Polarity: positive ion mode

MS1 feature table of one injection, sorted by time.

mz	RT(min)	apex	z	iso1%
143.956	10.20	2.2e1	-	-
182.978	10.20	1.9e1	-	-
159.966	10.20	1.7e1	-	-
699.342	10.21	6.4e1	-	-
110.016	10.21	3.7e1	-	-
111.985	10.22	1.7e1	-	-
157.999	10.22	1.4e1	-	-
498.315	10.24	1.4e1	-	-
141.958	10.25	5.9e1	1	11
730.259	10.25	2.4e1	-	-
694.385	10.26	3.4e1	1	38
130.966	10.27	5.7e1	-	-
731.277	10.29	1.8e1	-	-
700.336	10.30	2.5e1	-	-
700.350	10.31	2.6e1	-	-
694.368	10.32	3.0e1	-	-
112.958	10.32	1.6e1	-	-
261.215	10.32	1.2e1	-	-
476.270	10.33	5.6e1	-	-
186.958	10.33	4.5e1	-	-
115.965	10.33	2.8e1	-	-
366.145	10.33	1.3e1	-	-
113.015	10.33	1.2e1	-	-
730.273	10.34	2.1e1	-	-
303.877	10.34	1.7e1	-	-
241.885	10.36	1.8e1	-	-
169.971	10.36	1.5e1	-	-
171.991	10.36	1.4e1	-	-
660.348	10.36	1.1e1	-	-
111.520	10.37	1.9e1	-	-
695.391	10.37	1.7e1	-	-
261.226	10.38	1.4e1	-	-
699.341	10.38	6.7e1	-	-
335.250	10.38	2.5e1	-	-
128.952	10.39	4.3e1	-	-
111.518	10.39	2.6e1	-	-
157.999	10.39	1.2e1	-	-
159.962	10.40	1.7e1	-	-
156.970	10.40	1.6e1	-	-
366.136	10.41	1.8e1	-	-
114.970	10.41	1.5e1	-	-
143.959	10.43	3.0e1	-	-
261.215	10.45	2.1e1	-	-
139.984	10.46	3.6e1	-	-
497.300	10.47	2.8e1	-	-
492.265	10.47	1.5e1	-	-
367.142	10.48	3.0e1	-	-
101.067	10.48	1.5e1	-	-
140.989	10.48	1.5e1	-	-
730.274	10.49	4.6e1	-	-
184.983	10.49	2.5e1	-	-
695.382	10.49	2.2e1	-	-
113.016	10.49	1.6e1	-	-
130.967	10.49	3.9e1	-	-
158.000	10.49	1.5e1	-	-
102.029	10.49	1.2e1	-	-
112.519	10.49	1.2e1	-	-
521.249	10.50	1.2e1	-	-
117.957	10.51	1.1e1	-	-
145.935	10.52	2.0e1	-	-
140.995	10.52	1.3e1	-	-
111.981	10.54	2.5e1	-	-
128.953	10.55	4.6e1	-	-
130.964	10.56	4.4e1	-	-
112.957	10.56	1.6e1	-	-
335.255	10.57	3.0e1	-	-
101.070	10.58	1.4e1	-	-
100.010	10.59	1.7e1	-	-
730.276	10.60	2.6e1	-	-
113.016	10.60	1.1e1	-	-
700.358	10.61	3.0e1	-	-
113.011	10.61	1.6e1	-	-
699.342	10.62	6.8e1	-	-
335.250	10.62	2.4e1	-	-
452.231	10.63	1.8e1	-	-
186.961	10.64	4.9e1	-	-
354.271	10.66	2.3e1	-	-
111.979	10.66	1.9e1	-	-
261.221	10.66	1.2e1	-	-
141.955	10.67	5.1e1	-	-
477.269	10.67	2.7e1	-	-
169.971	10.67	1.3e1	-	-
117.960	10.67	1.2e1	-	-
115.964	10.70	2.9e1	-	-
520.287	10.71	3.4e1	-	-
354.265	10.71	2.0e1	-	-
258.893	10.72	1.2e1	-	-
128.949	10.73	4.4e1	-	-
731.265	10.73	1.6e1	-	-
112.962	10.74	1.5e1	-	-
186.956	10.76	5.0e1	-	-
139.986	10.76	3.6e1	-	-
184.986	10.76	2.3e1	-	-
169.975	10.76	1.8e1	-	-
141.958	10.77	5.8e1	-	-
117.953	10.79	1.3e1	-	-
477.275	10.80	2.3e1	-	-
130.965	10.81	3.5e1	-	-
492.270	10.82	1.4e1	-	-
519.324	10.82	6.6e1	-	-
139.981	10.83	3.0e1	-	-
165.986	10.83	1.3e1	-	-
111.979	10.84	1.8e1	-	-
113.014	10.85	1.3e1	-	-
112.517	10.88	1.8e1	-	-
115.964	10.90	2.8e1	-	-
157.995	10.91	1.2e1	-	-
100.507	10.93	3.8e1	-	-
112.512	10.93	1.6e1	-	-
140.991	10.94	2.1e1	-	-
158.001	10.94	1.2e1	-	-
112.956	10.95	1.4e1	-	-
139.987	10.96	4.2e1	-	-
182.975	10.96	2.4e1	-	-
110.016	10.98	4.1e1	-	-
141.955	10.98	5.8e1	-	-
113.012	10.98	2.0e1	-	-
128.951	11.00	4.4e1	-	-
115.964	11.00	1.9e1	-	-
145.944	11.00	1.8e1	-	-
258.884	11.01	1.4e1	-	-
114.969	11.05	1.1e1	-	-
487.234	11.06	3.0e1	-	-
154.987	11.06	1.8e1	-	-
335.246	11.08	1.3e1	-	-
139.985	11.11	4.2e1	-	-
558.152	11.11	1.9e1	-	-
505.244	11.12	4.6e1	-	-
141.960	11.13	5.9e1	-	-
186.961	11.13	4.8e1	-	-
184.980	11.13	2.6e1	-	-
469.232	11.13	1.9e1	-	-
117.956	11.13	1.1e1	-	-
527.232	11.14	4.9e1	1	43
130.963	11.15	2.9e1	-	-
115.961	11.15	2.5e1	-	-
143.958	11.16	2.7e1	-	-
169.976	11.16	1.3e1	-	-
334.237	11.17	4.1e1	-	-
337.268	11.17	2.2e1	-	-
619.255	11.18	1.2e1	-	-
522.329	11.20	3.6e1	-	-
128.949	11.21	3.5e1	-	-
241.885	11.22	2.0e1	-	-
182.973	11.23	2.7e1	-	-
100.013	11.24	1.1e1	-	-
113.014	11.25	2.0e1	-	-
487.236	11.26	2.9e1	-	-
354.272	11.26	2.3e1	-	-
156.972	11.26	1.2e1	-	-
353.264	11.29	5.0e1	-	-
154.988	11.29	2.2e1	-	-
112.960	11.29	1.3e1	-	-
452.237	11.30	2.0e1	-	-
579.267	11.31	6.4e1	-	-
505.242	11.31	4.6e1	-	-
184.980	11.32	3.2e1	-	-
635.201	11.33	2.1e1	-	-
159.964	11.33	1.4e1	-	-
353.261	11.34	4.8e1	-	-
101.067	11.34	1.6e1	-	-
596.289	11.34	1.6e1	-	-
261.209	11.36	1.4e1	-	-
186.958	11.37	3.7e1	-	-
497.305	11.37	1.8e1	-	-
559.158	11.37	1.7e1	-	-
117.960	11.37	1.4e1	-	-
143.960	11.38	3.4e1	-	-
111.978	11.38	1.7e1	-	-
140.991	11.39	2.6e1	-	-
452.223	11.40	2.3e1	-	-
558.157	11.40	1.5e1	-	-
469.231	11.42	4.8e1	-	-
182.976	11.42	2.4e1	-	-
580.277	11.42	1.9e1	-	-
169.976	11.42	1.3e1	-	-
632.189	11.42	1.3e1	-	-
542.311	11.43	3.9e1	-	-
287.628	11.43	1.7e1	-	-
259.200	11.43	1.2e1	-	-
529.238	11.45	2.2e1	-	-
527.236	11.46	5.1e1	-	-
489.247	11.46	1.6e1	-	-
469.226	11.47	5.0e1	-	-
507.257	11.47	1.9e1	-	-
558.172	11.47	1.6e1	-	-
527.227	11.47	5.4e1	-	-
334.238	11.47	1.6e1	-	-
470.243	11.47	1.2e1	-	-
100.011	11.47	1.1e1	-	-
336.262	11.50	2.6e1	-	-
128.950	11.51	3.6e1	-	-
140.995	11.51	2.5e1	-	-
579.276	11.52	7.7e1	-	-
141.958	11.52	4.6e1	-	-
333.240	11.53	5.6e1	-	-
241.884	11.53	2.0e1	-	-
470.222	11.53	1.5e1	-	-
100.011	11.54	1.2e1	-	-
488.239	11.55	3.4e1	-	-
143.956	11.55	3.2e1	-	-
500.259	11.55	1.7e1	-	-
165.983	11.55	1.5e1	-	-
139.985	11.56	3.9e1	-	-
505.245	11.56	2.6e1	-	-
452.229	11.56	1.4e1	-	-
542.306	11.58	2.8e1	-	-
528.231	11.58	1.6e1	-	-
333.237	11.58	4.9e1	-	-
143.962	11.58	3.6e1	-	-
354.272	11.58	2.2e1	-	-
488.251	11.59	2.2e1	-	-
489.247	11.60	1.9e1	-	-
169.970	11.60	1.3e1	-	-
579.265	11.61	3.8e1	-	-
635.191	11.62	1.5e1	-	-
223.986	11.62	1.3e1	-	-
184.980	11.63	3.4e1	-	-
542.303	11.63	2.6e1	-	-
337.268	11.64	2.7e1	-	-
538.300	11.64	2.5e1	-	-
259.200	11.64	1.2e1	-	-
522.331	11.65	4.9e1	-	-
527.231	11.65	4.9e1	-	-
580.257	11.65	1.5e1	-	-
100.008	11.66	1.7e1	-	-
334.244	11.66	1.2e1	-	-
229.044	11.66	1.1e1	-	-
143.960	11.68	3.1e1	-	-
113.014	11.69	2.2e1	-	-
140.993	11.69	2.1e1	-	-
507.264	11.69	2.8e1	-	-
336.255	11.70	2.2e1	-	-
130.965	11.71	3.3e1	-	-
505.236	11.71	2.0e1	-	-
117.958	11.71	1.2e1	-	-
579.275	11.72	3.4e1	-	-
241.874	11.72	2.0e1	-	-
261.214	11.72	1.6e1	-	-
138.973	11.72	1.1e1	-	-
522.267	11.75	3.6e1	-	-
182.964	11.75	3.1e1	-	-
279.227	11.76	5.1e1	-	-
184.985	11.78	3.9e1	-	-
117.962	11.80	1.9e1	-	-
115.965	11.80	3.5e1	-	-
165.984	11.80	1.5e1	-	-
113.964	11.81	5.3e1	-	-
140.993	11.83	2.5e1	-	-
169.970	11.84	1.2e1	-	-
142.987	11.86	1.3e1	-	-
143.959	11.86	3.7e1	-	-
337.271	11.86	3.1e1	-	-
110.016	11.89	4.5e1	-	-
159.968	11.89	1.3e1	-	-
184.984	11.90	4.1e1	-	-
529.241	11.90	1.7e1	-	-
117.957	11.90	1.5e1	-	-
113.014	11.91	2.5e1	-	-
243.884	11.91	1.7e1	-	-
100.010	11.91	1.6e1	-	-
572.414	11.91	2.1e1	-	-
484.373	11.94	4.4e1	-	-
223.991	11.94	1.4e1	-	-
455.214	11.95	1.1e1	-	-
111.979	11.96	1.5e1	-	-
184.980	11.97	3.3e1	-	-
101.071	11.97	1.8e1	-	-
169.969	11.97	1.2e1	-	-
115.964	11.97	2.7e1	-	-
415.295	11.97	2.5e1	-	-
424.343	11.97	2.0e1	-	-
440.348	11.98	5.2e1	-	-
446.317	11.98	2.1e1	-	-
496.342	11.99	2.3e1	-	-
111.976	11.99	1.2e1	-	-
423.328	12.00	2.6e1	-	-
269.203	12.00	2.5e1	-	-
533.357	12.00	2.4e1	-	-
154.963	12.00	1.7e1	-	-
349.286	12.00	1.2e1	-	-
291.248	12.01	2.5e1	-	-
314.233	12.01	1.6e1	-	-
397.331	12.01	1.3e1	-	-
223.987	12.02	1.5e1	-	-
141.958	12.02	6.2e1	-	-
379.302	12.04	4.3e1	-	-
112.514	12.04	2.5e1	-	-
533.343	12.05	1.9e1	-	-
313.229	12.07	7.4e1	-	-
528.401	12.07	2.9e1	-	-
117.958	12.07	1.5e1	-	-
396.326	12.08	3.9e1	-	-
165.987	12.08	1.6e1	-	-
113.962	12.08	5.0e1	-	-
371.265	12.08	4.3e1	-	-
393.315	12.08	1.6e1	-	-
130.961	12.08	1.3e1	-	-
459.320	12.09	2.9e1	-	-
410.344	12.09	2.0e1	-	-
402.287	12.11	2.9e1	-	-
142.989	12.11	1.9e1	-	-
446.310	12.12	1.9e1	-	-
455.290	12.12	1.7e1	-	-
313.231	12.13	7.7e1	-	-
145.953	12.13	2.9e1	-	-
498.347	12.13	2.1e1	-	-
144.976	12.13	1.4e1	-	-
137.959	12.13	1.1e1	-	-
445.307	12.14	7.0e1	-	-
291.247	12.14	2.2e1	-	-
379.300	12.15	3.6e1	-	-
100.011	12.16	1.5e1	-	-
128.948	12.17	2.6e1	-	-
283.222	12.17	1.4e1	-	-
128.951	12.18	2.4e1	-	-
101.068	12.18	1.8e1	-	-
454.286	12.19	5.6e1	-	-
327.242	12.19	4.7e1	-	-
113.961	12.19	4.2e1	-	-
579.290	12.19	1.5e1	-	-
371.272	12.19	4.1e1	-	-
327.248	12.19	3.6e1	-	-
415.301	12.20	4.5e1	-	-
125.968	12.20	1.3e1	-	-
349.292	12.21	1.6e1	-	-
140.950	12.23	1.3e1	-	-
186.975	12.24	3.5e1	-	-
223.987	12.24	2.0e1	-	-
140.995	12.24	4.3e1	-	-
415.295	12.24	2.8e1	-	-
101.072	12.24	1.8e1	-	-
117.959	12.24	1.7e1	-	-
518.315	12.24	1.4e1	-	-
112.513	12.29	2.3e1	-	-
140.953	12.30	1.7e1	-	-
184.981	12.30	4.3e1	-	-
100.009	12.30	1.7e1	-	-
110.017	12.31	4.5e1	-	-
113.964	12.31	4.3e1	-	-
112.517	12.31	2.0e1	-	-
182.960	12.32	3.7e1	-	-
101.072	12.32	1.6e1	-	-
137.960	12.32	1.6e1	-	-
141.966	12.33	7.2e1	-	-
125.965	12.34	1.4e1	-	-
405.258	12.34	1.3e1	-	-
415.303	12.35	1.8e1	-	-
182.965	12.38	4.3e1	-	-
145.950	12.38	2.9e1	-	-
223.985	12.40	3.0e1	-	-
128.948	12.40	2.4e1	-	-
100.013	12.40	1.7e1	-	-
579.276	12.40	1.7e1	-	-
184.984	12.42	5.2e1	-	-
186.964	12.42	4.3e1	-	-
102.030	12.42	1.2e1	-	-
140.990	12.44	2.8e1	-	-
327.246	12.44	1.7e1	-	-
130.965	12.45	2.0e1	-	-
138.978	12.45	1.8e1	-	-
112.515	12.46	2.5e1	-	-
113.962	12.46	4.8e1	-	-
101.068	12.47	1.7e1	-	-
142.994	12.49	1.6e1	-	-
186.959	12.53	2.5e1	-	-
112.964	12.53	1.6e1	-	-
117.954	12.53	1.2e1	-	-
140.954	12.54	1.8e1	-	-
143.958	12.56	5.7e1	-	-
223.985	12.56	2.5e1	-	-
115.964	12.57	3.9e1	-	-
144.979	12.57	1.6e1	-	-
165.986	12.59	1.9e1	-	-
512.413	12.59	1.5e1	-	-
141.958	12.60	6.6e1	-	-
335.255	12.62	1.5e1	-	-
522.340	12.63	5.6e1	-	-
243.876	12.63	2.1e1	-	-
205.081	12.64	1.1e1	-	-
100.507	12.65	6.0e1	-	-
149.023	12.65	2.2e1	-	-
241.880	12.66	2.5e1	-	-
182.963	12.67	4.8e1	-	-
138.969	12.68	1.3e1	-	-
125.963	12.68	1.2e1	-	-
139.986	12.68	7.0e1	-	-
512.404	12.68	1.3e1	-	-
186.962	12.69	3.6e1	-	-
140.993	12.70	3.5e1	-	-
165.982	12.70	1.9e1	-	-
130.968	12.71	1.3e1	-	-
186.966	12.73	4.5e1	-	-
138.972	12.74	1.4e1	-	-
112.954	12.74	1.2e1	-	-
142.985	12.77	2.1e1	-	-
137.967	12.77	2.0e1	-	-
165.986	12.78	2.8e1	-	-
125.964	12.78	1.6e1	-	-
100.506	12.79	5.6e1	-	-
